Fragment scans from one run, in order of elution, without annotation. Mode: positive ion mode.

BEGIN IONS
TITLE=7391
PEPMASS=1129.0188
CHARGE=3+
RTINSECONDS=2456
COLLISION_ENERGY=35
1791.5399 21
1790.3035 35
1734.4918 18
1733.6370 19
1634.6110 28
1522.4386 16
1521.3610 22
1408.4503 29
1224.1311 22
1172.5608 17
1080.4329 43
1023.8604 27
988.8478 18
988.1108 33
932.1432 19
931.4812 21
875.3156 21
826.1799 22
825.5076 29
816.6774 17
797.2184 100
753.7010 44
END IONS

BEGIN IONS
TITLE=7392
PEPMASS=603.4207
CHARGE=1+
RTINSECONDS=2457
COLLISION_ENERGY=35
585.5159 26
584.5710 27
583.4338 31
582.4448 10
547.5096 17
546.4343 16
528.4873 11
511.3818 53
510.3743 30
431.3833 19
430.3854 9
421.4017 13
393.3188 36
392.3943 12
301.2637 10
249.2181 10
225.2052 9
224.2261 9
223.2536 100
221.1837 26
209.2211 11
203.1165 10
END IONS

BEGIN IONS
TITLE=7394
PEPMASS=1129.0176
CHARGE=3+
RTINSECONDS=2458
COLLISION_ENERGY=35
1791.5328 32
1790.6418 27
1734.4110 27
1733.5505 40
1634.4885 33
1408.3890 29
1224.3218 32
1081.2583 29
1080.3729 41
1024.8383 34
1023.8550 49
989.2982 34
988.3090 52
931.8372 52
875.2878 28
826.7819 33
825.7314 76
798.7524 36
797.7457 100
796.9556 76
754.1147 40
753.5009 32
END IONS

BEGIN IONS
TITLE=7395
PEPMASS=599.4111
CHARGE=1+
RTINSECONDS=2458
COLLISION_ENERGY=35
581.4990 46
580.7292 12
563.5542 8
543.4675 11
539.2900 10
538.2856 8
525.3857 7
507.3400 65
441.4363 7
427.3539 19
419.3701 13
391.2625 41
373.3434 6
365.3328 9
301.2794 6
299.1895 14
287.2878 5
247.2294 8
221.1227 100
209.1996 6
207.2193 6
203.1895 10
END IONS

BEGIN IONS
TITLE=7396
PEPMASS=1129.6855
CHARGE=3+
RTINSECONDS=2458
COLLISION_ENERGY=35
1878.5677 21
1791.4877 38
1790.4669 22
1734.5773 33
1733.4457 26
1635.7015 28
1634.6788 27
1408.3727 29
1337.4418 21
1081.3153 28
1080.5090 27
1024.3246 50
989.2703 30
988.4847 33
931.8623 34
875.4418 26
826.4717 32
825.8076 45
816.8490 22
798.2991 63
797.2584 100
754.0756 52
END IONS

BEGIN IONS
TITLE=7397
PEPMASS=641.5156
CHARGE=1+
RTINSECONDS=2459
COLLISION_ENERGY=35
623.4798 100
609.2908 5
567.4252 11
557.5195 9
549.4905 43
543.4716 4
531.5711 8
529.4257 5
515.4348 4
503.3958 4
476.2734 6
337.2460 12
287.3193 11
285.3052 5
END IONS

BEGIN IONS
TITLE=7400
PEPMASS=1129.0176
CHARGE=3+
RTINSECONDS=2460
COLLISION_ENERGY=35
1791.6908 40
1790.5702 30
1734.5891 26
1634.5704 27
1521.3373 18
1408.3903 32
1337.1674 24
1224.2560 22
1080.4213 38
1024.5944 23
1023.8152 35
989.4700 31
988.3258 49
932.8094 23
931.8412 35
875.2915 23
826.8029 24
825.7410 55
797.7418 100
796.9866 62
754.6639 22
753.6775 52
END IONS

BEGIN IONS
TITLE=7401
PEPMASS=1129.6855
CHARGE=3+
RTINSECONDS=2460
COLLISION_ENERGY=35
1878.5856 18
1792.5940 20
1791.5120 29
1790.4553 26
1734.5662 24
1634.4418 22
1408.3610 21
1224.2136 17
1081.3728 18
1080.6228 30
1024.7567 26
1023.8828 28
989.2878 22
988.4536 38
932.4905 27
931.8606 24
875.2726 19
826.4011 48
825.5253 21
798.1592 41
797.3574 100
753.7200 36
END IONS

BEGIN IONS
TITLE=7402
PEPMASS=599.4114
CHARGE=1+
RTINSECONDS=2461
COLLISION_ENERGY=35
581.4702 56
580.7565 9
563.3412 13
543.5204 13
539.3487 13
538.3797 6
525.5130 9
507.3369 65
441.3867 10
427.4671 17
419.4335 12
391.3854 35
373.3555 8
365.3688 8
299.3432 11
287.2233 7
247.2583 9
221.1627 100
209.2454 5
207.1380 6
203.1969 13
181.1084 6
END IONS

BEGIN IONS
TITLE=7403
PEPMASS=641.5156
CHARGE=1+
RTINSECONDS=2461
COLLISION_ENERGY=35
623.4709 100
609.3997 5
605.4745 5
567.4376 10
557.5496 6
549.4454 41
531.4796 11
529.4990 4
476.3048 5
337.2707 12
287.3312 10
285.2749 5
END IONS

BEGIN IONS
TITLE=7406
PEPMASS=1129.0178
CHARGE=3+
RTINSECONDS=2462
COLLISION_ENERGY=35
1791.5574 29
1790.4889 36
1734.5071 23
1733.4821 27
1408.3174 20
1337.3024 18
1224.2156 20
1172.9497 19
1081.3011 23
1080.3954 26
1024.8341 27
1023.7994 37
989.7747 17
988.2389 38
931.8505 30
875.3981 17
826.7219 24
825.7908 44
798.1907 54
797.2313 100
754.8019 17
753.7266 42
END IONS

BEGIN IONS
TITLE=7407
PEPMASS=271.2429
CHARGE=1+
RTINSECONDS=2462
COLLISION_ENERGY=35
243.0841 18
229.1837 31
215.1793 100
201.1491 61
189.2293 26
187.2129 29
177.1579 17
175.1276 76
173.1987 11
163.1245 21
161.1152 42
159.1889 8
149.1914 23
147.1165 19
135.0613 23
133.1237 15
121.0483 24
119.0512 19
109.0488 40
107.0956 10
104.9868 9
95.0446 25
END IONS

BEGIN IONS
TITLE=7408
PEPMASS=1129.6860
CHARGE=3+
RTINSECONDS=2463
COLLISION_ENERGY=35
1791.4325 28
1790.4613 29
1734.7789 31
1733.7213 22
1635.7783 24
1634.6595 23
1337.3992 21
1172.9666 26
1116.4730 21
1081.1018 23
1080.4658 34
1024.5963 38
989.2032 35
988.3364 37
932.7198 20
931.9354 37
875.8593 23
826.6526 25
825.7976 47
797.7717 100
796.9803 52
753.7596 52
END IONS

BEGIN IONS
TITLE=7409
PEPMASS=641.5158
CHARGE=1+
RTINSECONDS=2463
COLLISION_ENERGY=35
623.4760 100
567.4250 15
557.5389 7
549.4332 41
543.3128 5
531.5561 11
529.4433 6
503.4130 4
476.3492 7
339.4216 5
337.2784 13
287.3077 9
285.3372 6
269.3125 4
END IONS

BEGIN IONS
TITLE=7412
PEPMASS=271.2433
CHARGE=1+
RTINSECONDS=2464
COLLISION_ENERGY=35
243.1085 17
229.2001 34
216.2539 18
215.1545 100
201.1480 62
189.1957 23
187.1759 28
175.0965 85
173.1996 12
163.1782 24
161.1205 47
149.0921 25
147.1485 23
135.0733 26
133.0496 15
123.0708 19
119.0247 22
109.0754 72
107.1384 13
105.0429 12
95.0672 27
92.9660 9
END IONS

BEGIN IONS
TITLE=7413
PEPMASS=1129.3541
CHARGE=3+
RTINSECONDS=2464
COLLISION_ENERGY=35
1791.6643 19
1790.1663 20
1734.6410 22
1733.7340 21
1635.3893 17
1409.3209 19
1408.2117 19
1337.4620 22
1224.1974 22
1172.6135 17
1080.8726 31
1080.1917 19
1023.8938 39
988.7429 37
931.9237 37
875.3667 24
826.2740 28
825.4640 32
816.8882 19
798.2108 19
797.2159 100
753.7423 51
END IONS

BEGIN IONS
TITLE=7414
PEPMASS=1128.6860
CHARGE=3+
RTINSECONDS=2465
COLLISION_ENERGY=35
1791.0745 13
1734.6106 30
1733.3859 46
1522.5469 13
1521.5726 26
1408.3717 26
1337.3463 26
1224.5399 46
1116.3679 21
1115.7152 17
1081.1348 14
1080.4758 81
1045.8495 13
1023.9526 42
988.3916 25
931.8380 58
875.1864 14
866.5713 27
825.6493 61
816.5361 36
797.1369 100
753.7682 87
END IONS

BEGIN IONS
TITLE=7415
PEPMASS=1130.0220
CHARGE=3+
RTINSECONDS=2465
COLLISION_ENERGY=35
1878.3431 22
1791.8058 48
1790.6942 28
1734.4374 27
1409.3644 31
1408.2316 24
1338.2838 22
1081.8306 28
1080.9729 46
1024.8339 47
989.9355 25
989.2543 39
988.4785 26
932.7078 47
876.2551 24
827.2927 25
826.5614 44
825.7770 30
798.2943 100
797.3130 83
754.5120 28
753.8578 48
END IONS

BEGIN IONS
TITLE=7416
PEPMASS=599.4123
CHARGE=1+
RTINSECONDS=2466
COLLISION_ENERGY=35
581.5989 38
580.9641 19
563.4097 9
543.4897 10
539.3073 11
538.2630 9
525.3625 6
507.2940 50
441.3856 6
427.3120 13
419.4210 13
401.3478 5
391.3712 36
373.3006 6
365.3188 8
299.2427 12
287.2898 10
247.1381 7
221.1476 100
209.0921 6
207.2154 5
203.1785 12
END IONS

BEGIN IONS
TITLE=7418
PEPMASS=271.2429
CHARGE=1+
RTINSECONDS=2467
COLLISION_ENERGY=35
243.1042 18
229.1730 39
216.2572 18
215.1560 100
201.1512 74
189.2199 23
187.1447 27
176.1935 14
175.1230 72
173.1600 12
163.1863 25
161.0848 50
149.0082 28
147.1371 22
135.1777 24
133.1259 20
123.1646 19
121.0264 34
119.1287 24
109.0337 66
107.0526 14
94.9994 29
END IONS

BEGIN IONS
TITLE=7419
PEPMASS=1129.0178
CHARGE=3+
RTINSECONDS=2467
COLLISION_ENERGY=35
1877.5520 34
1791.5569 47
1790.4515 45
1734.5621 36
1635.4774 29
1634.4244 39
1521.4182 29
1408.2107 41
1337.3561 32
1224.2521 31
1172.5625 29
1080.6788 56
1023.9618 71
988.3414 91
931.8735 60
875.2701 37
825.7155 97
816.8951 25
797.6432 100
797.0063 91
754.3249 26
753.4855 47
END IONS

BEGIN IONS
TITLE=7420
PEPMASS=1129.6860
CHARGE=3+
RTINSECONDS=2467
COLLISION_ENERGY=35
1791.6410 23
1734.5961 28
1733.6517 21
1635.6473 21
1634.5372 19
1409.4069 18
1408.3138 28
1337.2516 18
1173.4121 25
1081.2507 25
1080.4272 31
1024.3993 41
989.2358 27
988.4436 37
932.7433 30
931.7842 19
875.3389 17
826.6272 38
825.8215 45
798.2274 59
797.3083 100
753.7865 51
END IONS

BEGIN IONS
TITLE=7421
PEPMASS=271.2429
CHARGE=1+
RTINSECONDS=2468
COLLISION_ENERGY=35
244.2304 23
230.1707 38
216.2491 100
215.1703 33
202.1854 61
201.1647 24
190.2221 23
188.1975 26
187.2081 16
176.1317 68
175.1796 38
162.1613 35
161.1705 29
149.1504 17
148.1892 19
135.1395 18
122.1092 17
121.0250 16
119.0685 17
110.0322 18
109.0679 25
95.0750 25
END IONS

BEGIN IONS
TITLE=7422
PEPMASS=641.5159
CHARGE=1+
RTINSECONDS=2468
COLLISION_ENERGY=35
623.4453 100
605.5276 6
567.4101 11
557.4809 7
549.5174 46
543.4455 4
531.5720 12
475.5627 5
361.3391 4
339.3629 6
337.2579 15
287.2660 14
285.2924 5
END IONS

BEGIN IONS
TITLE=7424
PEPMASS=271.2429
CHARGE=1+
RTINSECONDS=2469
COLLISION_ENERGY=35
243.0822 17
229.1576 36
216.1861 16
215.1891 100
201.0986 62
189.2288 27
187.1427 25
177.2003 20
175.1227 89
173.0877 13
163.2030 23
161.1048 57
149.1095 29
147.0521 22
135.1329 23
133.0739 17
123.0697 18
121.0534 31
119.0246 22
109.0511 61
106.9667 14
95.0920 26
END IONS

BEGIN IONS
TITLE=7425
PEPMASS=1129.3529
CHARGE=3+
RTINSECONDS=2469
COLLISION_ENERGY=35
1791.5067 41
1790.4823 48
1734.5524 28
1733.5153 32
1635.4380 31
1634.4753 19
1521.4551 19
1408.4498 38
1337.3413 22
1224.2499 31
1172.8851 22
1080.4021 54
1023.9082 60
988.7166 52
988.0757 26
931.8474 56
875.7721 22
825.7719 72
797.6445 100
796.9301 65
754.1614 39
753.4948 32
END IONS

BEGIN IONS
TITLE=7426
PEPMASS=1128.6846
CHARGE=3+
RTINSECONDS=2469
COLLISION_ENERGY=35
1877.2555 21
1791.6766 20
1790.6854 46
1790.0712 17
1734.2507 17
1733.3759 34
1634.4932 35
1522.5354 22
1521.2047 27
1408.2777 45
1337.2845 25
1152.8790 27
1115.8140 42
1079.9829 46
1023.5298 50
988.1091 50
931.6041 46
875.1381 33
825.6827 66
816.4513 23
797.0660 100
753.5378 24
END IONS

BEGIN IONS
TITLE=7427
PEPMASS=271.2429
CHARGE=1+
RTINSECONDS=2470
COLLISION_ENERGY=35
244.2682 17
230.2265 36
216.1580 100
215.0921 29
202.1470 59
201.1702 23
190.1171 24
188.1751 27
176.1296 63
175.0891 37
164.1999 20
163.1582 16
162.1034 37
161.0956 22
150.0920 22
149.0891 14
148.1469 15
136.0818 17
135.0454 19
110.0127 20
109.0114 22
95.0309 17
END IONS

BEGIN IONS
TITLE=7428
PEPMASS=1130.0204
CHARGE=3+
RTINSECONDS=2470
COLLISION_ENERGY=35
1792.4462 45
1791.4313 29
1734.6090 38
1634.5472 24
1409.2716 30
1408.3522 28
1224.2419 28
1172.8645 24
1117.0962 30
1081.8098 25
1081.1144 38
1024.9675 48
1023.9674 30
989.3004 59
931.9584 27
875.7518 30
826.7188 63
825.8147 46
798.2271 100
797.2572 94
754.7254 35
753.8857 64
END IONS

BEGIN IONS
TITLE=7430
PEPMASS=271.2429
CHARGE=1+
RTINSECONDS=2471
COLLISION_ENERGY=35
243.2215 14
229.1455 33
216.2598 13
215.1946 100
201.1555 64
189.1901 28
187.1216 25
177.1414 19
176.1273 11
175.1198 89
161.1028 53
159.1631 11
149.1323 27
147.0989 22
135.1673 25
133.1334 22
123.0785 17
121.0645 27
119.1173 24
109.0416 56
107.0931 13
95.0845 28
END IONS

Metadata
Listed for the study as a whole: Physcomitrium patens, blank sample
Mass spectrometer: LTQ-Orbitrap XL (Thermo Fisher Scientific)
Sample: tissue: gametophore; treatment: 18O treatment; strain: Gransden; organism: Physcomitrium patens
Study: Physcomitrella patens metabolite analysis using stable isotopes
